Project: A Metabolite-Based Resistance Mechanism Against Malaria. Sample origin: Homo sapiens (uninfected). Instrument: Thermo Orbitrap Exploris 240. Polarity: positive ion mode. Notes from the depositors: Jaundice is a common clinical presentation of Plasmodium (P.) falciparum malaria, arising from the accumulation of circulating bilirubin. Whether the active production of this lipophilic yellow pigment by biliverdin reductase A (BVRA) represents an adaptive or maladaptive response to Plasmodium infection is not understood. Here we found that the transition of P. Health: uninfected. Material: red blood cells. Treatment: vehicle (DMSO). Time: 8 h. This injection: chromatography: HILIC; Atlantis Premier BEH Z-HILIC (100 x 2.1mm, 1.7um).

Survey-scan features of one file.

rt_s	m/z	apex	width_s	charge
892	889.2331	6.6e4	8	-
893	802.4181	1.8e5	7	-
893	795.9995	1.4e5	12	-
893	890.2935	1.3e5	21	-
893	849.8270	8.3e4	12	-
893	93.5007	8.0e4	33	-
894	888.4093	2.0e5	20	-
894	887.5272	1.3e5	12	-
894	839.3854	9.8e4	6	-
894	798.6842	9.1e4	15	-
894	849.3861	8.8e4	18	-
894	845.1050	8.6e4	8	-
894	795.2646	6.8e4	6	-
895	804.5236	1.6e5	7	-
895	849.0514	1.6e5	13	-
895	793.9433	1.5e5	9	-
895	893.5286	1.5e5	43	-
895	797.9479	1.4e5	39	-
895	794.5263	1.4e5	4	-
895	837.9422	1.3e5	20	-
895	885.4664	1.2e5	10	-
895	688.4559	1.2e5	9	-
895	754.5002	1.0e5	11	-
895	723.1920	9.7e4	7	-
896	723.2876	1.8e5	7	-
896	794.1021	1.6e5	16	-
896	891.4102	1.4e5	5	-
896	837.3869	1.4e5	14	2
896	757.9499	1.3e5	10	-
896	250.1773	6.2e4	22	-
897	723.3829	1.9e5	18	-
897	721.5258	1.8e5	10	-
897	888.9394	1.8e5	18	-
897	795.6851	1.6e5	5	-
897	838.4982	1.3e5	35	-
897	802.6251	1.1e5	6	-
897	754.8997	9.9e4	6	-
897	779.7906	9.6e4	13	-
897	895.4064	8.1e4	10	-
897	792.3663	7.1e4	7	-
898	886.5244	1.5e5	21	-
898	885.7429	1.4e5	10	-
898	756.6501	1.1e5	10	-
898	885.5772	1.0e5	12	-
898	837.8294	8.1e4	12	-
898	847.9409	7.6e4	8	-
899	838.9424	2.7e5	15	1
899	800.2088	1.6e5	38	-
899	899.7569	1.5e5	13	-
899	794.4196	1.4e5	11	-
899	849.2192	7.6e4	6	-
899	166.0859	5.7e4	11	-
899	842.1661	2.4e5	15	-
899	843.2748	2.0e5	10	-
899	839.7201	1.9e5	20	-
899	793.9977	1.8e5	19	-
899	896.8202	1.3e5	17	-
899	758.1519	1.1e5	8	-
899	897.8768	1.1e5	6	-
899	287.0803	8.3e4	107	-
899	846.0541	7.6e4	6	-
899	899.8756	7.4e4	9	-
899	845.0492	6.7e4	7	-
900	794.8411	2.7e5	7	-
900	759.7017	1.7e5	11	-
900	837.2184	1.7e5	11	-
900	755.1005	1.5e5	7	-
900	849.1050	1.4e5	6	-
900	794.4714	1.3e5	11	-
900	850.5032	1.3e5	33	-
900	212.0427	1.1e5	35	-
900	758.5509	1.1e5	9	-
900	898.8174	9.6e4	9	-
901	756.9503	1.9e5	13	-
901	813.2136	1.5e5	6	-
901	795.1538	1.5e5	8	-
901	795.0504	1.4e5	17	-
901	779.3356	1.2e5	7	-
901	760.1478	1.2e5	4	-
902	688.4104	1.9e5	9	-
902	798.6322	1.7e5	8	-
902	858.1145	1.7e5	7	-
902	889.1151	1.6e5	17	-
902	802.3134	1.5e5	30	-
902	756.3993	1.5e5	11	-
902	723.3348	1.5e5	19	-
902	888.4664	1.3e5	17	-
903	721.4784	3.7e5	7	-
903	896.3474	1.7e5	11	-
903	799.6843	1.6e5	26	-
903	799.7869	1.6e5	41	-
903	805.7934	1.4e5	13	-
903	758.2009	1.1e5	7	-
903	795.4200	1.1e5	7	-
903	793.1557	1.1e5	11	-
903	890.2318	6.6e4	17	-
904	889.9401	2.8e5	7	-
904	797.5273	2.6e5	25	-
904	805.7397	2.2e5	11	-
904	847.1639	2.1e5	7	-
904	805.5298	2.1e5	6	-
904	849.9943	1.9e5	6	-
904	850.2248	1.7e5	17	-
904	839.3324	1.4e5	26	-
904	796.5787	1.3e5	6	-
904	802.4706	1.2e5	18	-
904	795.3680	1.1e5	13	-
904	792.7865	1.1e5	10	-
904	843.1647	1.0e5	8	-
905	800.0492	3.0e5	17	-
905	891.8232	2.3e5	12	-
905	896.4079	2.0e5	24	-
905	805.6870	1.9e5	19	-
905	887.4086	1.6e5	29	-
905	839.2231	1.3e5	19	-
905	888.7620	1.2e5	7	-
905	858.3923	1.1e5	5	-
905	852.4940	1.0e5	6	-
906	850.1123	2.0e5	41	-
906	837.8872	1.9e5	6	-
906	800.2609	1.6e5	10	-
906	793.8930	1.5e5	8	-
906	798.5792	1.4e5	7	-
906	840.0528	1.3e5	9	-
906	836.3294	9.5e4	7	-
907	843.7788	4.9e5	5	-
907	796.3684	2.7e5	5	-
907	721.5255	2.5e5	7	-
907	805.8453	2.4e5	11	-
907	795.9992	2.1e5	6	-
907	842.8875	1.9e5	9	-
907	845.9406	1.5e5	6	2
907	756.4990	1.4e5	8	-
907	839.8303	1.4e5	18	-
907	857.7688	1.0e5	11	2
907	88.5504	9.2e4	34	-
907	61.0395	8.0e4	13	-
908	839.1653	2.1e5	16	-
908	723.1439	1.9e5	11	-
908	805.6344	1.9e5	13	-
908	839.3868	1.3e5	20	-
908	723.4311	1.1e5	5	-
908	759.0985	9.3e4	7	-
909	723.2880	3.1e5	6	-
909	760.0993	1.3e5	11	-
909	838.5527	1.3e5	24	-
910	846.6080	1.9e5	16	-
910	800.4717	1.0e5	12	-
910	846.3266	7.7e4	8	-
910	128.0703	6.5e4	14	-
911	797.8413	2.4e5	19	-
911	844.7742	2.2e5	17	1
911	844.8297	1.7e5	21	-
911	893.7003	1.4e5	26	-
911	887.5840	1.3e5	13	-
911	795.6317	1.2e5	8	-
911	887.5264	2.0e5	17	-
911	891.4096	1.9e5	13	1
911	755.2005	1.3e5	9	-
911	151.0962	9.7e4	293	-
911	888.6443	9.3e4	11	-
912	891.6454	2.1e5	17	1
912	793.9440	1.8e5	16	-
912	755.0492	1.6e5	16	-
912	846.5516	1.5e5	16	-
912	885.7977	1.2e5	12	-
912	848.2169	1.0e5	11	-
913	723.3828	2.2e5	5	-
913	794.8413	2.2e5	6	-
913	857.5677	2.1e5	4	-
913	892.8796	2.1e5	28	-
913	838.3306	2.0e5	15	-
913	758.3005	1.9e5	8	-
913	794.5247	1.5e5	17	-
913	756.3002	1.4e5	10	-
913	721.0012	1.2e5	7	-
913	886.6407	1.1e5	6	-
913	846.0554	8.6e4	6	-
914	891.7051	3.6e5	7	-
914	839.6100	2.2e5	16	-
914	805.4770	2.2e5	12	-
914	857.3680	2.0e5	20	-
914	844.1079	1.7e5	14	-
914	887.2323	1.7e5	14	-
914	756.4499	1.7e5	22	-
914	888.7637	1.6e5	8	-
914	798.9447	1.5e5	14	-
914	838.3860	1.5e5	28	-
914	857.6687	1.3e5	32	-
914	794.1038	1.3e5	8	-
914	888.8196	1.1e5	8	-
914	837.3875	8.9e4	4	-
915	721.2873	5.6e5	8	-
915	721.0483	1.7e5	11	-
915	886.2327	1.5e5	6	-
915	210.1096	9.9e4	70	-
916	840.5554	4.0e5	7	-
916	850.1670	2.9e5	6	-
916	896.8782	2.0e5	17	-
916	762.2977	1.5e5	17	-
916	887.8787	1.4e5	27	-
916	845.8292	1.4e5	9	3
917	757.7528	1.7e5	10	2
917	842.9988	1.7e5	17	-
917	797.7375	1.5e5	13	-
917	757.9002	1.5e5	12	-
917	839.3324	1.3e5	5	-
917	886.5238	1.0e5	6	-
917	613.1583	7.1e4	8	-
918	405.0087	3.9e5	10	-
918	838.2740	2.7e5	18	-
918	858.1132	2.0e5	10	-
918	844.7178	1.9e5	13	-
918	839.5533	1.9e5	8	-
918	589.0432	1.6e5	9	-
918	422.0353	1.6e5	8	-
918	796.6857	1.5e5	15	-
918	755.2506	1.1e5	9	-
919	802.2073	2.5e5	17	-
919	891.3534	2.2e5	27	-
919	798.4207	1.7e5	24	-
919	723.4312	1.6e5	11	-
919	721.5743	1.6e5	15	-
919	889.1752	1.5e5	6	-
919	756.5992	1.4e5	10	-
919	794.4726	1.2e5	9	-
919	847.1666	1.0e5	7	-
920	799.6319	4.1e5	7	-
920	843.9980	2.2e5	17	-
920	843.1091	2.1e5	6	-
920	893.7592	2.1e5	23	-
920	858.3367	2.1e5	10	-
920	779.6997	1.7e5	27	-
920	837.1635	1.5e5	17	-
920	798.7883	1.4e5	5	-
920	886.4664	1.4e5	26	-
920	74.0599	1.3e5	254	-
920	86.0962	8.6e4	12	-
921	896.4666	2.7e5	51	-
921	723.1921	1.9e5	17	-
921	843.2200	1.7e5	21	-
921	892.7608	1.4e5	30	-
921	795.4722	1.4e5	22	-
921	847.2181	1.3e5	21	-
921	759.0487	1.3e5	7	-
922	797.5277	4.4e5	9	-
922	759.2509	4.3e5	7	-
922	755.0990	1.6e5	17	-
922	887.1734	1.4e5	5	-
922	889.7629	3.2e5	18	-
922	839.7759	2.4e5	12	-
922	688.5015	1.9e5	16	-
922	890.1755	1.9e5	22	-
922	892.3520	1.8e5	9	-
922	758.4004	1.8e5	16	-
922	892.5283	1.3e5	4	-
922	888.4678	1.2e5	5	-
923	890.2930	2.1e5	20	-
923	798.7368	1.8e5	28	-
923	894.4067	1.7e5	10	-
923	795.5262	1.6e5	6	-
923	857.1672	1.4e5	28	-
923	762.3982	1.4e5	6	-
923	886.6466	9.9e4	7	-
924	893.0562	5.0e5	4	-
924	888.9388	2.6e5	8	-
924	840.0539	1.9e5	12	-
924	885.5232	1.6e5	6	-
924	758.4511	1.5e5	13	-
924	837.4403	1.5e5	19	-
924	794.3668	1.3e5	19	-
924	837.0525	1.3e5	10	-
924	98.9679	1.1e5	28	-
924	896.3479	1.0e5	17	-
924	98.9613	9.2e4	19	-
925	893.8769	3.4e5	13	-
925	721.4779	2.6e5	13	-
925	813.1090	2.1e5	17	-
925	756.6499	1.9e5	8	-
925	890.1165	1.9e5	29	-
925	839.4436	1.7e5	16	-
925	721.5261	1.5e5	17	-
925	760.0966	1.3e5	6	-
925	848.3835	1.3e5	9	-
926	759.7011	2.9e5	16	-
926	813.0567	1.7e5	12	-
926	857.2681	1.6e5	27	-
926	798.8407	1.6e5	10	-
926	793.8375	1.2e5	9	-
927	885.6307	1.4e5	6	-
927	796.5786	1.2e5	17	-
928	759.4512	5.1e5	5	-
928	797.9480	3.3e5	8	-
928	794.5775	2.9e5	6	-
928	842.8879	2.1e5	18	-
928	805.5818	2.0e5	17	-
928	793.9440	1.8e5	6	-
928	885.4650	1.7e5	19	-
928	886.3508	1.7e5	17	-
928	838.5527	1.5e5	9	-
928	886.4076	1.5e5	27	-
928	847.7735	1.4e5	9	-
928	849.7173	1.2e5	12	2
929	839.1093	2.7e5	22	2
929	802.5230	1.7e5	6	-
929	838.4414	1.4e5	23	-
929	894.4669	1.4e5	17	-
929	795.3679	1.3e5	6	-
930	892.8192	2.2e5	9	-
930	887.5251	2.0e5	6	-
930	887.1733	1.9e5	6	-
930	895.4054	1.4e5	8	-
930	798.6851	1.4e5	9	-
930	760.2478	1.4e5	8	-
930	804.6835	1.1e5	6	-
930	843.0016	1.1e5	6	-
930	758.1505	1.1e5	7	-
930	757.7516	1.0e5	5	-
930	803.2051	9.4e4	6	-
930	758.3005	8.8e4	8	-
930	144.9565	8.2e4	6	-
931	723.3351	2.6e5	8	-
931	892.3499	1.6e5	6	-
931	723.5259	1.6e5	10	-
931	759.9972	1.3e5	6	-
931	801.6822	1.1e5	10	-
931	837.7181	9.7e4	7	-
931	765.4016	9.2e4	8	-
932	185.9830	3.4e5	113	-
932	759.1502	3.1e5	19	-
932	805.8456	2.4e5	19	-
932	756.5502	2.0e5	14	-
932	802.6807	1.5e5	6	-
933	839.3871	2.1e5	14	-
933	840.8332	2.0e5	12	-
933	893.6434	1.9e5	37	-
933	800.4180	1.9e5	34	-
933	802.0487	1.8e5	13	-
933	799.8916	2.9e5	18	-
933	799.7355	2.4e5	28	-
933	794.0499	2.2e5	17	-
933	848.0500	1.6e5	6	-
934	721.0488	2.3e5	6	-
934	847.1636	1.7e5	9	-
934	858.1702	1.6e5	7	-
934	889.2916	1.4e5	4	-
934	849.4956	1.2e5	7	-
935	802.3656	3.0e5	30	-
935	794.9993	2.6e5	17	-
935	837.2178	2.5e5	15	-
935	837.1630	2.1e5	12	-
935	837.1072	2.0e5	9	-
935	847.4366	1.3e5	6	-
935	838.5000	1.0e5	13	-
936	887.2310	2.7e5	11	-
936	793.9986	2.2e5	17	-
936	845.7181	1.9e5	6	-
936	802.1553	1.9e5	20	-
936	886.4674	1.7e5	9	-
936	850.0571	1.6e5	10	2
936	885.7460	1.5e5	11	-
936	805.8991	1.0e5	5	-
937	805.6359	2.7e5	17	-
937	795.5782	1.9e5	6	-
937	755.0473	1.9e5	8	-
937	844.8858	1.8e5	19	-
937	199.1802	1.4e5	359	-
937	723.0484	1.3e5	10	-
938	298.1868	3.0e5	10	-
938	889.5859	3.0e5	12	-
938	838.6088	2.4e5	19	-
938	843.1640	1.8e5	10	-
938	805.5289	1.4e5	6	-
938	256.1751	1.0e5	13	-
939	795.9988	3.4e5	19	-
939	794.6830	2.4e5	22	-
939	798.6317	1.9e5	19	-
939	839.8325	1.8e5	21	-
939	888.6467	1.6e5	9	-
940	837.8868	3.2e5	24	-
940	805.7399	3.0e5	12	-
940	889.1159	2.5e5	7	-
940	850.6140	2.1e5	9	-
940	890.1769	1.9e5	8	-
940	760.0473	1.8e5	10	-
940	799.7874	1.8e5	28	-
940	849.7722	1.6e5	6	-
941	802.4706	2.7e5	14	-
941	844.8296	2.2e5	6	-
941	887.5847	2.0e5	11	1
942	837.9417	3.0e5	13	-
942	805.7925	2.3e5	9	-
942	758.5511	2.0e5	6	-
943	797.5803	4.3e5	40	-
943	798.2632	3.3e5	16	-
943	800.2591	3.2e5	11	-
943	802.2592	2.4e5	6	-
943	813.0567	2.1e5	9	-
943	885.6314	2.1e5	9	-
943	892.7635	2.0e5	13	-
